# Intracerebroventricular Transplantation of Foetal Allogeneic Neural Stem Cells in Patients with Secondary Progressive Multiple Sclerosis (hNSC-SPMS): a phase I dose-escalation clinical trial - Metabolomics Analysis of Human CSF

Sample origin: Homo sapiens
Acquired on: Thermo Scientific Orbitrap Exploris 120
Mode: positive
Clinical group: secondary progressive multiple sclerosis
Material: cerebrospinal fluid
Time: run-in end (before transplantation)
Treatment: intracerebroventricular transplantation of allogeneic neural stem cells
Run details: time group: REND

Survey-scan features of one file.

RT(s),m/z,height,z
39,835.8292,4.3e5,-
39,474.9403,3.3e5,-
39,832.8209,3.2e5,-
39,321.2400,3.2e5,-
39,152.9471,2.9e5,-
39,941.8227,2.7e5,-
39,291.1930,2.4e5,-
39,319.2244,1.9e5,-
39,240.9672,1.9e5,-
39,644.8320,1.8e5,-
39,768.3433,1.7e5,-
39,734.3498,1.7e5,-
39,166.0475,1.6e5,-
39,688.8570,1.4e5,-
39,181.0834,1.4e5,-
39,531.0140,1.3e5,-
39,463.0263,1.2e5,-
39,191.0767,5.4e5,-
39,707.1693,3.9e5,-
39,174.9380,3.9e5,-
39,169.0947,3.6e5,-
39,406.9527,3.5e5,-
39,411.0938,3.3e5,-
39,106.9507,2.5e5,-
39,383.2042,2.0e5,-
39,178.0586,1.6e5,-
39,195.0992,1.5e5,-
39,575.1055,1.3e5,-
39,265.1775,1.2e5,-
39,209.1148,1.1e5,-
39,182.0787,1.0e5,-
39,649.1246,8.3e4,-
40,146.1652,4.0e5,-
40,200.0406,2.2e5,-
40,179.0903,2.1e5,-
40,493.2022,1.5e5,-
40,120.9873,1.3e5,-
40,262.9156,8.3e5,-
40,286.9072,6.6e5,-
40,260.9490,2.7e5,-
40,441.1886,2.7e5,-
40,307.1881,8.5e4,-
40,634.6593,9.0e5,-
40,222.8678,8.7e5,-
40,694.6149,6.0e5,-
40,574.7036,6.0e5,-
40,454.7485,5.4e5,-
40,150.9323,4.7e5,-
40,396.7897,4.3e5,-
40,406.7726,3.7e5,-
40,348.8138,3.1e5,-
40,410.7668,2.2e5,-
40,570.6659,7.9e5,-
40,512.7073,7.5e5,-
40,224.8649,6.8e5,-
40,456.6995,6.7e5,-
40,628.6246,6.6e5,-
40,564.6747,6.6e5,-
40,328.8023,5.2e5,-
40,752.5735,5.2e5,-
40,742.5451,5.1e5,-
40,408.7696,5.0e5,-
40,340.7822,4.9e5,-
40,282.8236,4.3e5,-
40,750.5767,3.7e5,-
40,280.8264,3.6e5,-
40,466.7284,3.4e5,-
40,708.1700,2.0e5,-
40,270.8437,1.7e5,-
40,209.0784,1.7e5,-
41,272.7946,9.1e5,-
41,674.5573,8.0e5,-
41,398.7408,7.9e5,-
41,270.7976,7.7e5,-
41,664.5286,7.3e5,-
41,506.6263,6.0e5,-
41,98.9190,6.0e5,-
41,330.7533,5.9e5,-
41,666.5255,5.7e5,-
41,458.6967,5.5e5,-
41,724.4842,5.1e5,-
41,274.7918,4.6e5,-
41,332.7504,4.5e5,-
41,396.7436,4.0e5,-
41,668.5226,3.9e5,-
41,662.5315,3.7e5,-
41,142.9006,3.6e5,-
41,444.6735,3.5e5,-
41,328.7563,3.1e5,-
41,602.5758,3.1e5,-
41,214.8359,2.8e5,-
41,624.5408,2.5e5,-
41,720.4902,2.3e5,-
41,502.6324,2.0e5,-
41,374.9449,2.0e5,-
41,259.0277,1.9e5,-
41,554.6024,1.8e5,-
41,483.1734,9.8e4,-
41,388.7119,9.1e5,-
41,424.8719,8.1e5,-
41,448.6677,8.0e5,-
41,151.0478,7.8e5,-
41,482.8305,7.7e5,-
41,390.7090,7.6e5,-
41,446.6707,7.4e5,-
41,436.6878,7.2e5,-
41,494.6465,7.0e5,-
41,552.6053,6.9e5,-
41,610.5639,6.7e5,-
41,504.8716,6.6e5,-
41,308.9546,6.3e5,-
41,422.8749,6.0e5,-
41,786.4368,5.5e5,-
41,778.4485,5.2e5,-
41,480.8335,5.2e5,-
41,544.6169,5.0e5,-
41,484.8277,4.9e5,-
41,504.6293,4.9e5,-
41,542.7863,4.8e5,-
41,250.9959,4.7e5,-
41,540.7891,4.6e5,-
41,378.7290,4.4e5,-
41,386.7149,4.2e5,-
41,600.7449,4.1e5,-
41,564.5849,4.1e5,-
41,328.9985,3.9e5,-
41,316.9864,3.8e5,-
41,508.6236,3.8e5,-
41,722.4873,3.8e5,-
41,426.8690,3.8e5,-
41,598.7478,3.7e5,-
41,185.0420,3.6e5,-
41,798.4170,3.5e5,-
41,212.8389,3.5e5,-
41,622.5439,3.3e5,-
41,368.9102,3.2e5,-
41,562.5880,3.2e5,-
41,566.5822,3.1e5,-
41,796.4201,2.8e5,-
41,612.5609,2.8e5,-
41,800.4136,2.5e5,-
41,538.7920,2.4e5,-
41,658.7053,2.3e5,-
41,716.6648,2.2e5,-
41,788.4341,2.2e5,-
41,900.3567,2.1e5,-
41,660.7007,2.1e5,-
41,170.9698,2.0e5,-
41,602.7419,1.9e5,-
41,544.7835,1.9e5,-
41,310.9516,1.2e5,-
41,188.1393,8.9e5,-
41,554.7985,7.7e5,-
41,498.8368,7.5e5,-
41,844.5917,7.3e5,-
41,164.0293,7.3e5,-
41,846.5885,6.8e5,-
41,672.7132,6.5e5,-
41,156.0767,6.4e5,-
41,786.6333,6.0e5,-
41,728.6747,6.0e5,-
41,263.0737,5.8e5,-
41,614.7544,5.6e5,-
41,152.0318,5.5e5,-
41,550.8046,5.4e5,-
41,436.8841,4.8e5,-
41,788.6299,4.6e5,-
41,726.6775,4.2e5,-
41,904.5474,3.9e5,-
41,608.7634,3.7e5,-
41,784.6363,3.7e5,-
41,842.5938,3.6e5,-
41,848.5854,3.6e5,-
41,730.6717,3.5e5,-
41,90.0550,3.3e5,-
41,666.7214,3.3e5,-
41,434.8869,3.2e5,-
41,556.7953,3.2e5,-
41,510.8170,2.7e5,-
41,790.6275,2.1e5,-
42,144.0655,8.4e5,-
42,261.0112,7.3e5,-
42,316.1115,5.9e5,-
42,499.0335,4.2e5,-
42,616.9476,3.3e5,-
42,263.0082,3.1e5,-
42,103.0392,3.0e5,-
42,501.0304,2.8e5,-
42,614.9508,2.7e5,-
42,276.1189,2.0e5,-
42,87.0805,1.8e5,-
42,239.2369,8.3e4,-
42,238.9669,6.9e5,-
42,249.1557,5.0e5,-
42,231.1451,4.7e5,-
42,332.0952,4.5e5,-
42,129.0660,2.4e5,-
42,354.0772,2.1e5,-
42,87.0441,2.0e5,-
42,117.0547,1.8e5,-
